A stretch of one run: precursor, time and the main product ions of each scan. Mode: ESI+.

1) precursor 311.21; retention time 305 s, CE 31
#Peak m/z,relative abundance
311.41,999
296.02,258
294.45,218
293.15,863
289.08,366
278.99,396
267.04,282
236.30,311
185.10,194
167.18,210

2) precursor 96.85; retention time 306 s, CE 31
#Peak m/z,relative abundance
79.13,494
70.34,92
69.16,999
68.25,317
55.10,866

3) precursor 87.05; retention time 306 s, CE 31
#Peak m/z,relative abundance
69.16,898
57.11,111
55.07,999

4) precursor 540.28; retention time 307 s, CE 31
#Peak m/z,relative abundance
531.16,403
528.23,273
523.81,210
523.01,999
521.88,319
521.21,570
507.38,662
506.77,439
493.17,347
480.76,305

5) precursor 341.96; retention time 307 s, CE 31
#Peak m/z,relative abundance
325.02,999
323.23,31

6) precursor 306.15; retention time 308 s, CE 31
#Peak m/z,relative abundance
288.94,999
288.32,143
216.94,46
216.17,36
144.94,98

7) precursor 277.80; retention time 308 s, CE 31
#Peak m/z,relative abundance
260.08,569
259.16,999
246.12,213
245.02,817
241.22,270
235.16,492
231.06,182
221.13,217
219.17,330
201.14,488

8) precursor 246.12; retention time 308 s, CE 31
#Peak m/z,relative abundance
237.52,145
229.18,999
228.37,311
227.12,232
217.07,99
215.07,142
214.10,160
212.99,180
201.11,106
199.11,138

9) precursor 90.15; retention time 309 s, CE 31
#Peak m/z,relative abundance
73.08,89
72.06,999
61.83,692
60.66,47
58.14,33

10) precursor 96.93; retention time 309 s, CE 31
#Peak m/z,relative abundance
79.13,578
69.13,999
57.07,74
55.16,737

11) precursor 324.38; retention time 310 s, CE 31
#Peak m/z,relative abundance
307.28,138
306.30,999
305.32,275
288.28,219
287.31,193
286.34,89
280.29,96
221.25,107
113.13,112
100.17,311

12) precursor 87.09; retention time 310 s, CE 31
#Peak m/z,relative abundance
69.09,887
57.17,108
55.09,999

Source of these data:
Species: Rattus norvegicus
Instrument: Thermo Q Exactive Orbitrap
Material: brain tissue
Method: positive mode, reversed phase C18-PFP
Sample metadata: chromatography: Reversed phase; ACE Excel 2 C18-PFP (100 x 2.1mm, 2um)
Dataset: Cocaine administration and withdrawal
Repository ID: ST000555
